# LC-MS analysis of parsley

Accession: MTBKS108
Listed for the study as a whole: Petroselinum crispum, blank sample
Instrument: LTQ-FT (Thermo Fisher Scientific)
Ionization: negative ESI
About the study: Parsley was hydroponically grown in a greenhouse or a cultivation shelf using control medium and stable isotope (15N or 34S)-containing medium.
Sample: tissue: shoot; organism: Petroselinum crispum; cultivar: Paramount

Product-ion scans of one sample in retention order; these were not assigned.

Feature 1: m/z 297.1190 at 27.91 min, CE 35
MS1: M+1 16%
Product m/z:
281.206, 217.114, 250.991, 269.029, 254.259, 88.948, 264.920, 161.103, 179.192, 210.177, 96.864, 139.062, 282.349
Relative:
100, 74, 42, 39, 28, 27, 23, 23, 12, 11, 10, 10, 7

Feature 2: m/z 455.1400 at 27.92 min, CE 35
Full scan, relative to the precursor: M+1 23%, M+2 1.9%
Product m/z:
438.470, 410.282, 339.207, 437.334, 341.361, 340.034, 412.324, 409.212, 175.040, 279.204, 294.176, 375.223, 396.318, 380.227, 372.154, 395.169, 423.298, 355.042, 376.391, 433.662, 129.056, 367.223, 338.164, 290.961, 369.917, 193.915, 323.226, 337.294
Relative:
100, 97, 83, 82, 80, 77, 62, 52, 47, 41, 35, 35, 29, 28, 25, 21, 21, 21, 20, 19, 16, 16, 14, 14, 12, 11, 11, 11

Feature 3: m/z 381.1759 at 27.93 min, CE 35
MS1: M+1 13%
Product m/z:
335.193, 241.098, 363.361
Relative:
100, 4, 2

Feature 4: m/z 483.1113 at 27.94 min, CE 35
Product m/z:
437.069, 447.207, 399.014, 353.197, 438.234, 439.223, 373.086, 465.306, 440.235, 351.298, 397.371, 308.345, 409.275, 407.189, 227.087, 378.085, 192.198, 257.947, 464.328, 406.223, 377.318, 349.236
Relative:
100, 31, 23, 18, 10, 8, 8, 6, 6, 5, 4, 4, 4, 3, 3, 3, 3, 3, 3, 3, 3, 2

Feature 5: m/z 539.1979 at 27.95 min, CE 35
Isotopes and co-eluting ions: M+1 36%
Product m/z:
493.383, 407.036, 363.346, 521.222, 519.230, 376.788, 467.311, 495.225, 509.407, 408.330, 454.893, 286.119, 471.296, 336.085, 503.284, 410.114, 465.168
Relative:
100, 11, 9, 9, 7, 7, 6, 5, 5, 4, 4, 4, 4, 3, 3, 2, 2

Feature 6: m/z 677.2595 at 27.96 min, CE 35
Product m/z:
633.375, 279.064, 499.858, 515.450, 237.018, 447.466, 646.562, 323.127, 659.394, 658.627, 527.103, 615.547, 595.003, 564.188, 433.335, 631.103, 657.340, 383.102, 457.343, 590.427, 353.121, 552.325, 219.172, 252.169, 321.244, 632.754, 546.193, 335.240
Relative:
100, 87, 63, 46, 44, 43, 38, 34, 29, 26, 21, 20, 19, 19, 19, 17, 16, 13, 13, 12, 12, 11, 11, 10, 10, 10, 9, 8

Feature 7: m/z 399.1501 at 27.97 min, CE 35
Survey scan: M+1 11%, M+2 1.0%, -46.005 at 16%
Product m/z:
353.202
Relative:
100

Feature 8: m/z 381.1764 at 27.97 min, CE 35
Product m/z:
335.211, 241.072, 363.237, 189.143, 337.252, 291.101, 339.355, 308.225, 341.036, 263.163
Relative:
100, 30, 9, 4, 3, 3, 3, 3, 3, 2

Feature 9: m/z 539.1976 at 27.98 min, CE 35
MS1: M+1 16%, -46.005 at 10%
Product m/z:
493.337, 407.329, 479.536, 521.417, 505.035, 447.173, 363.200, 431.317, 377.280, 495.565, 335.007, 389.369, 203.118, 408.430, 481.373, 421.335, 353.076, 305.099, 179.226
Relative:
100, 12, 9, 9, 7, 7, 7, 7, 6, 6, 5, 4, 4, 4, 3, 3, 3, 2, 2

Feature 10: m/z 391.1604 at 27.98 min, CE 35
Product m/z:
353.267, 345.181, 303.151, 229.066, 355.281, 227.126, 361.328, 228.193
Relative:
100, 29, 23, 9, 6, 6, 4, 4

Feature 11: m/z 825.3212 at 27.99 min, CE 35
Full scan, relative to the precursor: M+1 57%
Product m/z:
471.335, 644.893, 470.676, 780.785, 793.492, 795.544, 806.555, 794.400, 356.129, 807.908, 805.485, 513.241, 671.159, 778.637, 435.092, 692.470, 428.513, 499.475, 603.916, 739.563, 633.215, 495.164, 693.708, 478.770, 469.237
Relative:
100, 44, 37, 31, 28, 24, 22, 21, 17, 16, 16, 12, 12, 9, 8, 8, 7, 7, 7, 7, 7, 6, 6, 6, 5

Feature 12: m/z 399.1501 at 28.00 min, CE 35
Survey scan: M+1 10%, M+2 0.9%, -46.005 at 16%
Product m/z:
353.187
Relative:
100

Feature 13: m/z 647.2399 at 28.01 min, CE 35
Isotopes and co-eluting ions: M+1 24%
Product m/z:
353.426, 612.404, 613.494, 629.587, 292.081, 611.432, 489.440, 391.375, 557.204, 628.735, 602.493, 395.266, 294.897, 469.380, 555.427, 586.346, 569.390, 294.270, 378.070, 582.945, 249.113, 547.427, 528.237, 480.252, 461.386, 595.438, 609.946, 188.990
Relative:
100, 61, 44, 43, 33, 32, 30, 26, 25, 23, 20, 19, 19, 19, 18, 17, 17, 17, 17, 16, 16, 16, 16, 15, 15, 14, 12, 12

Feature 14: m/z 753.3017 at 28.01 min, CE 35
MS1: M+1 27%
Product m/z:
734.451, 400.130, 621.532, 556.281, 306.378, 460.208, 623.466, 622.351, 438.217, 707.854, 629.204, 400.793, 737.352, 603.801, 303.265, 568.455, 570.474, 695.274, 578.531, 561.400, 605.509, 591.434, 408.308, 718.248, 349.293, 539.580
Relative:
100, 70, 45, 44, 41, 40, 34, 32, 25, 23, 20, 17, 16, 15, 14, 12, 12, 10, 10, 9, 9, 8, 8, 6, 6, 3

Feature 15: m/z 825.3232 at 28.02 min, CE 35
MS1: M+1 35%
Product m/z:
794.706, 471.151, 662.537, 737.188, 583.419, 478.419, 807.488, 805.531, 585.433, 622.591, 779.186, 389.163
Relative:
100, 93, 42, 41, 36, 31, 25, 18, 17, 17, 14, 9

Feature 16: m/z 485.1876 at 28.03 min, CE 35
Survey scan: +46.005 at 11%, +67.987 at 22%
Product m/z:
353.210, 439.056, 475.369, 467.202, 399.323, 313.149, 220.963, 335.326, 396.889, 339.168, 349.240, 256.146, 441.427, 323.353, 400.973, 469.211, 423.328, 254.192, 455.437, 415.103, 466.275, 337.176, 262.297, 352.262, 309.327, 341.378, 263.096, 269.937
Relative:
100, 60, 47, 24, 23, 23, 19, 14, 12, 11, 11, 10, 10, 9, 9, 9, 7, 7, 7, 6, 6, 6, 6, 5, 5, 5, 5, 5

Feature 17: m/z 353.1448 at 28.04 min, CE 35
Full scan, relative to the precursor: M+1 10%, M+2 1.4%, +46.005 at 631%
Product m/z:
221.013, 161.023, 233.001
Relative:
100, 10, 3

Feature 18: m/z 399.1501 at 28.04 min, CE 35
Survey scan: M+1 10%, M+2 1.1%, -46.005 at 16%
Product m/z:
354.207, 353.156
Relative:
100, 7

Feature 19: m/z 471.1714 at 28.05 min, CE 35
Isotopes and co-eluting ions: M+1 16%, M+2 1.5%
Product m/z:
353.210
Relative:
100

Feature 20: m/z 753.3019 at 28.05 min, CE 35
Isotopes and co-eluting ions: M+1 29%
Product m/z:
734.352, 710.332, 622.282, 736.729, 302.920, 406.249, 562.336, 434.277, 569.909, 554.513, 400.456, 721.927, 467.754, 571.335, 656.603, 399.243, 665.152, 484.215, 639.110
Relative:
100, 19, 15, 12, 9, 9, 8, 8, 8, 6, 6, 5, 5, 4, 4, 4, 2, 2, 2

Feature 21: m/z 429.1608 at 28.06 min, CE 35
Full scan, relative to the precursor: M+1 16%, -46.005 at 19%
Product m/z:
383.278, 353.291, 393.355
Relative:
100, 22, 2

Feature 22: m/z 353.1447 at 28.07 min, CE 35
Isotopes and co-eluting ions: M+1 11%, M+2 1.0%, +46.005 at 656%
Product m/z:
221.050, 160.964, 112.895, 233.179
Relative:
100, 10, 2, 2

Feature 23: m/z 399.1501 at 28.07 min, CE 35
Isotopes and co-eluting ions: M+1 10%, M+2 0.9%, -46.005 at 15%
Product m/z:
354.190, 353.351
Relative:
100, 12

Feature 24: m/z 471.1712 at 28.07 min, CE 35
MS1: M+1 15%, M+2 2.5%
Product m/z:
353.193
Relative:
100

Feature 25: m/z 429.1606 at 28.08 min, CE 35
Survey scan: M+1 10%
Product m/z:
383.223, 353.306
Relative:
100, 21

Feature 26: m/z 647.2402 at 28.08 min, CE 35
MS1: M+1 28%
Product m/z:
569.498, 628.832, 292.164, 528.774, 353.373, 515.263, 388.457, 611.303, 397.387, 587.371, 405.081, 629.549, 532.397, 529.409, 603.347, 451.283, 470.090, 458.457, 567.312, 615.071, 437.393, 235.170, 585.449, 499.310, 593.399, 436.223
Relative:
100, 72, 64, 42, 39, 32, 31, 29, 28, 27, 26, 23, 23, 18, 17, 16, 16, 15, 15, 13, 12, 9, 8, 7, 5, 4

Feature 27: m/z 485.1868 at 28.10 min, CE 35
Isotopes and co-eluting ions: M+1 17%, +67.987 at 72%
Product m/z:
353.223, 438.919, 441.337, 335.310, 455.275, 451.342, 437.294, 399.155, 257.107, 363.189, 467.026, 463.467, 221.044, 423.317, 396.221, 401.474, 395.056, 323.318, 440.395, 357.352, 178.990, 293.116, 410.383, 370.242, 413.935, 369.063, 351.407, 286.790
Relative:
100, 42, 24, 20, 18, 16, 15, 11, 10, 10, 9, 9, 9, 9, 8, 8, 8, 7, 7, 5, 5, 5, 4, 4, 4, 4, 3, 3

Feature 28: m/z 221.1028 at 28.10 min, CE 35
Product m/z:
160.930, 100.950, 158.915, 112.907, 70.989, 142.938, 97.014, 85.000, 72.895, 99.014, 88.902, 124.997
Relative:
100, 26, 16, 13, 10, 8, 5, 4, 4, 4, 3, 3

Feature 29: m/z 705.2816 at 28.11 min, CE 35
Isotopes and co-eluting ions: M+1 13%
Product m/z:
687.555, 503.442, 351.274, 431.456, 651.290, 332.922, 490.234, 686.618
Relative:
100, 56, 47, 37, 36, 20, 13, 5

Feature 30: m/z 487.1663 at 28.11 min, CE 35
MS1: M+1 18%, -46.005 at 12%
Product m/z:
304.250, 272.063, 470.262, 441.386, 253.993, 442.209, 443.255, 357.136, 210.119, 367.283, 356.120, 178.929, 306.247, 372.813, 322.155, 398.327, 359.196, 321.293, 389.423, 426.373, 277.297, 387.660, 280.039, 429.439, 391.465, 386.232, 417.283, 142.983
Relative:
100, 71, 62, 48, 29, 28, 22, 20, 19, 19, 16, 15, 11, 11, 11, 11, 11, 9, 8, 8, 8, 4, 4, 4, 4, 4, 3, 3
